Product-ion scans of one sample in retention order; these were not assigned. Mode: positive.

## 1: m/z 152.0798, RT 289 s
131.0441 -> 999,
141.0737 -> 941,
111.0083 -> 898,
142.0178 -> 825,
144.0897 -> 695,
152.0832 -> 652,
150.0737 -> 622,
109.0660 -> 550,
141.0477 -> 507

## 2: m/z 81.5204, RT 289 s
79.0149 -> 999,
79.6815 -> 152

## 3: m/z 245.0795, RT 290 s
135.0522 -> 999,
221.9222 -> 459,
82.0242 -> 441,
203.0447 -> 423,
107.9700 -> 405,
136.0522 -> 405,
155.1398 -> 342,
133.0164 -> 333,
245.0816 -> 324,
208.1723 -> 306

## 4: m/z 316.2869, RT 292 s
280.2647 -> 999,
298.2731 -> 457,
281.2639 -> 391,
299.2893 -> 277,
314.3554 -> 214,
214.2143 -> 203,
263.2452 -> 199,
293.1825 -> 199,
262.2437 -> 192,
278.2473 -> 188

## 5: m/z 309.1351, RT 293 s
135.0538 -> 999,
159.1183 -> 565,
291.7438 -> 525,
223.9557 -> 444,
251.0837 -> 444,
286.0612 -> 424,
287.9244 -> 414,
130.0440 -> 394,
202.2033 -> 394,
241.9193 -> 373

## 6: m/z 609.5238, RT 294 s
294.2380 -> 999,
295.2476 -> 292,
80.0527 -> 166,
481.8042 -> 151,
309.0356 -> 145,
296.2517 -> 141,
409.2476 -> 141,
464.8302 -> 138,
221.8799 -> 119,
480.2731 -> 113

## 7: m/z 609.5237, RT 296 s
294.2399 -> 999,
572.1349 -> 315,
429.0691 -> 291,
466.8274 -> 280,
607.5270 -> 280,
607.2995 -> 262,
171.1413 -> 256,
294.2754 -> 250,
538.3354 -> 244,
479.2592 -> 238

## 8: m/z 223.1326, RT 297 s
199.0597 -> 999,
173.9314 -> 849,
200.9696 -> 733,
218.9719 -> 650,
160.9855 -> 616,
204.2592 -> 500,
125.8330 -> 366,
101.9574 -> 266

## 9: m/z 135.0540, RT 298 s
135.0527 -> 999,
124.0346 -> 220

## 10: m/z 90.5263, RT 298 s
79.0168 -> 999,
88.0237 -> 521,
88.5208 -> 247,
81.5187 -> 187

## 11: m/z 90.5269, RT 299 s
88.0224 -> 999,
79.0172 -> 385,
87.5058 -> 329,
88.5245 -> 242,
88.5376 -> 105

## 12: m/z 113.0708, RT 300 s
86.0609 -> 999,
87.0690 -> 215,
108.0131 -> 200,
113.0746 -> 166,
85.9609 -> 152

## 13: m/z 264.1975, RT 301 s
198.9640 -> 999,
221.9334 -> 783,
205.1524 -> 725,
216.9748 -> 352

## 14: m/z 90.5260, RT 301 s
88.0227 -> 999,
79.0159 -> 724,
87.0003 -> 513,
81.0220 -> 202

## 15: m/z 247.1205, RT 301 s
135.0533 -> 999,
136.0541 -> 344,
215.1447 -> 318,
222.9835 -> 318,
203.1178 -> 279

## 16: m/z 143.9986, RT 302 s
121.9663 -> 999,
125.9863 -> 504,
104.0081 -> 486,
103.9514 -> 449,
86.0586 -> 385,
122.0164 -> 321,
131.1007 -> 284,
131.9583 -> 257

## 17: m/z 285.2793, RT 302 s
270.9243 -> 999,
154.1303 -> 863,
240.1252 -> 863,
264.1289 -> 745,
114.1331 -> 626,
247.1347 -> 542,
150.1440 -> 525,
266.2665 -> 423,
260.9033 -> 254

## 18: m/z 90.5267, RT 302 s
79.0198 -> 999,
88.5244 -> 934,
88.0217 -> 828

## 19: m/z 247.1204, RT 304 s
135.0524 -> 999,
79.0170 -> 350,
193.1026 -> 335,
173.1530 -> 292,
187.0811 -> 292,
224.0957 -> 284,
170.0371 -> 270,
238.1018 -> 248,
85.0964 -> 233,
235.0244 -> 219

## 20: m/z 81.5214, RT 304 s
79.0170 -> 999,
79.5163 -> 392

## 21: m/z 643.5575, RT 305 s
643.5522 -> 999,
626.5246 -> 627,
149.0809 -> 581,
609.5099 -> 572,
107.9676 -> 527,
564.4956 -> 500,
639.5965 -> 490,
317.1968 -> 481,
446.2262 -> 472,
627.9554 -> 445

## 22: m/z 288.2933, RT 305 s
288.2958 -> 999,
268.2609 -> 507,
250.0730 -> 440,
175.0634 -> 365,
186.9096 -> 365,
277.2097 -> 358,
234.9420 -> 350,
230.2526 -> 283,
286.2811 -> 283,
268.3281 -> 253

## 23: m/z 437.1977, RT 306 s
437.1920 -> 999,
359.8739 -> 503,
143.0696 -> 380,
372.7241 -> 380,
372.8738 -> 380,
245.1008 -> 355,
269.1404 -> 355,
393.2538 -> 339,
435.2339 -> 330,
323.9991 -> 297

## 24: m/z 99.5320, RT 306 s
99.5340 -> 999,
88.5227 -> 899,
80.9362 -> 749

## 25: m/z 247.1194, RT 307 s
135.0547 -> 999,
136.0752 -> 523,
214.0321 -> 372,
237.1302 -> 337,
222.9393 -> 267,
155.1421 -> 250,
158.9680 -> 232,
205.1243 -> 232,
223.9530 -> 232,
229.1799 -> 232

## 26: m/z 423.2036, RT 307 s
247.1226 -> 999,
398.1596 -> 940,
402.2936 -> 940,
251.1187 -> 879,
303.9493 -> 840,
420.4164 -> 799,
230.1444 -> 759,
313.2003 -> 759,
384.2021 -> 720,
421.2650 -> 720

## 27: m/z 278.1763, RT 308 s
278.1727 -> 999,
216.9724 -> 728,
256.0151 -> 728,
231.9312 -> 641,
84.9609 -> 629,
234.9618 -> 604,
183.8016 -> 579,
274.9105 -> 567,
263.8839 -> 555,
230.9267 -> 518

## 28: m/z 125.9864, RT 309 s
114.5344 -> 999,
84.9607 -> 304,
102.9740 -> 263,
105.5306 -> 196,
114.8013 -> 81

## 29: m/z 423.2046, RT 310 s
423.1995 -> 999,
398.8780 -> 226,
268.0483 -> 206,
226.1579 -> 199,
388.3389 -> 176,
104.9961 -> 166,
220.9303 -> 166,
421.2688 -> 159,
85.1075 -> 153,
126.1366 -> 149

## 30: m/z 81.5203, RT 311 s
79.0177 -> 999,
79.5199 -> 514,
79.2488 -> 233

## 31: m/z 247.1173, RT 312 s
135.0535 -> 999,
229.1770 -> 553,
136.0567 -> 460,
131.9335 -> 411,
129.9807 -> 383,
155.1471 -> 347,
223.0136 -> 290,
193.9689 -> 85

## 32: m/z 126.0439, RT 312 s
126.0474 -> 999,
97.9943 -> 935,
124.0413 -> 850,
84.9572 -> 765,
104.0202 -> 744,
98.0180 -> 361

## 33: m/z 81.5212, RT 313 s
79.0180 -> 999,
79.1106 -> 38

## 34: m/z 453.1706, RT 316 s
453.1688 -> 999,
388.3822 -> 220,
323.2298 -> 179,
305.1710 -> 161,
433.1655 -> 161,
393.7863 -> 155,
414.2527 -> 155,
248.9707 -> 151,
270.8724 -> 151,
276.1516 -> 141

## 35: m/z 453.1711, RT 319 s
453.1677 -> 999,
235.9280 -> 145,
332.9708 -> 137,
451.2858 -> 119,
394.9119 -> 116,
400.4089 -> 116,
268.2608 -> 114,
133.0896 -> 109,
217.0366 -> 104,
408.3316 -> 104

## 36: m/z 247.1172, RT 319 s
135.0520 -> 999,
245.1008 -> 190,
224.9482 -> 144,
136.0566 -> 138

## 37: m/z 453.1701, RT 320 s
453.1740 -> 999,
213.7818 -> 236,
398.8621 -> 219,
393.2141 -> 205,
241.1437 -> 196,
395.1884 -> 196,
407.0985 -> 196,
410.2024 -> 192,
451.2994 -> 183,
262.8959 -> 178

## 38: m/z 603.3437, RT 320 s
585.3360 -> 999,
227.1344 -> 882,
415.2335 -> 554,
586.6301 -> 523,
600.0153 -> 437,
135.0493 -> 421,
568.3730 -> 421,
567.3140 -> 382,
143.1076 -> 375,
445.2022 -> 367

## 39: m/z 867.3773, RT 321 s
453.1710 -> 999,
454.1688 -> 469,
859.9952 -> 367,
688.8583 -> 361,
222.1351 -> 333,
677.1633 -> 316,
774.9930 -> 305,
474.2691 -> 288,
728.4680 -> 288,
767.5419 -> 288

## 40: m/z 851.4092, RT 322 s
437.1936 -> 999,
438.1971 -> 312,
439.1985 -> 190,
390.2261 -> 120,
847.9348 -> 110,
382.1630 -> 107,
508.7353 -> 97,
434.2626 -> 95,
641.7061 -> 95,
360.9268 -> 92

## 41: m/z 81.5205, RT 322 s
79.0159 -> 999,
79.5198 -> 314

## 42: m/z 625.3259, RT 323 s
625.3181 -> 999,
354.7269 -> 396,
438.2173 -> 396,
437.2852 -> 375,
560.8209 -> 375,
548.6046 -> 355,
227.1279 -> 342,
579.2732 -> 335,
111.0731 -> 329,
383.0929 -> 322

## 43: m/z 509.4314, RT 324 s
266.2078 -> 999,
267.2117 -> 332,
374.8117 -> 127,
457.2510 -> 127,
502.3365 -> 125,
265.9100 -> 119,
239.0973 -> 113,
466.2772 -> 111,
427.0648 -> 109,
253.1400 -> 107

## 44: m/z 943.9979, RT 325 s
437.1981 -> 999,
563.8585 -> 939,
910.8201 -> 939,
242.0092 -> 919,
765.7908 -> 919,
416.1857 -> 879,
580.7535 -> 859,
317.0272 -> 800,
107.9657 -> 780,
634.7626 -> 780

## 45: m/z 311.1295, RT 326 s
311.1298 -> 999,
268.2598 -> 183,
264.9733 -> 180,
99.0978 -> 164,
259.2900 -> 161,
286.9399 -> 135,
142.9409 -> 132,
308.8506 -> 129,
240.1778 -> 126,
194.9587 -> 113

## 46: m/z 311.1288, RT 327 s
311.1246 -> 999,
142.9373 -> 143,
309.1304 -> 77,
213.1452 -> 53,
206.9624 -> 52,
266.2471 -> 44,
131.8259 -> 40,
285.9333 -> 36,
250.1328 -> 35,
88.9516 -> 34

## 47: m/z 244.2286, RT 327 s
244.2247 -> 999,
227.1817 -> 242,
183.1788 -> 224,
99.0800 -> 207,
205.0926 -> 207,
135.0584 -> 194,
202.8826 -> 185,
230.8989 -> 185,
162.0164 -> 176,
187.0864 -> 172

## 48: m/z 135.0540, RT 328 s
135.0526 -> 999,
135.5165 -> 384,
134.5435 -> 134

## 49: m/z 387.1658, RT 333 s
341.1285 -> 999,
323.1296 -> 731,
190.9531 -> 582,
360.1441 -> 519,
136.9211 -> 502,
364.1465 -> 502,
359.1470 -> 462,
259.1622 -> 308,
378.1653 -> 297,
201.1613 -> 291

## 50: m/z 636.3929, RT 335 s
322.2700 -> 999,
323.2766 -> 244,
337.1098 -> 128,
147.0481 -> 92,
262.1609 -> 92,
292.8828 -> 91,
593.2347 -> 91,
187.1028 -> 87,
257.1646 -> 84,
611.2770 -> 77

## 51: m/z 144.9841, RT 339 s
131.9615 -> 999,
121.9638 -> 927,
144.9854 -> 762,
122.0170 -> 704,
84.9632 -> 388,
122.0358 -> 381,
121.9849 -> 338,
134.9799 -> 316,
118.9576 -> 273,
133.9536 -> 266

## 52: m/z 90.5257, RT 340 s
88.0228 -> 999,
79.0159 -> 500,
87.0078 -> 350,
88.5301 -> 260,
81.5187 -> 160,
75.2789 -> 105

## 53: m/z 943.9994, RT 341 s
943.9944 -> 999,
940.5790 -> 794,
594.9109 -> 562,
585.3879 -> 473,
460.8475 -> 446,
631.0251 -> 446,
129.0684 -> 428,
802.9185 -> 419,
853.0396 -> 419,
354.8844 -> 410

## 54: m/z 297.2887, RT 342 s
253.0005 -> 999,
257.2446 -> 867,
279.2703 -> 867,
101.9534 -> 848,
135.0562 -> 848,
281.2847 -> 792,
267.0008 -> 754,
252.1439 -> 716,
281.1480 -> 698,
239.2418 -> 641

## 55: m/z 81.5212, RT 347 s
79.0181 -> 999,
79.5162 -> 827,
79.0646 -> 281

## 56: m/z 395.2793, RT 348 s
395.2772 -> 999,
355.1535 -> 398,
357.1372 -> 218,
325.1451 -> 205,
146.8528 -> 178,
393.2767 -> 175,
234.9054 -> 172,
313.1892 -> 165,
311.1546 -> 153,
386.6706 -> 153

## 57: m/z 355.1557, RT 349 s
355.1526 -> 999,
142.9404 -> 636,
313.1817 -> 454,
353.1564 -> 443,
331.1906 -> 414,
159.1032 -> 324,
159.1207 -> 301,
177.1697 -> 301,
147.0794 -> 284,
303.1414 -> 284

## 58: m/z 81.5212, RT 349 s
79.0168 -> 999

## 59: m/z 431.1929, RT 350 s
385.1493 -> 999,
367.1447 -> 799,
369.1424 -> 703,
350.1357 -> 675,
287.2010 -> 641,
349.1337 -> 455,
177.0614 -> 420,
259.1571 -> 400,
252.0966 -> 393,
368.1488 -> 393

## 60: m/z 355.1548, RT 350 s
355.1546 -> 999,
142.9383 -> 382,
338.3361 -> 354,
151.1524 -> 226,
149.1248 -> 222,
353.1577 -> 222,
334.6567 -> 218,
192.8734 -> 193,
313.1685 -> 189,
89.8656 -> 185

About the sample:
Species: Homo sapiens
Mass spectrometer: maXis
Method: C18 reverse phase, ESI positive, maXis
Material: hand skin swab
Extract: ethanol-water (1:1)
Clinical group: healthy
Data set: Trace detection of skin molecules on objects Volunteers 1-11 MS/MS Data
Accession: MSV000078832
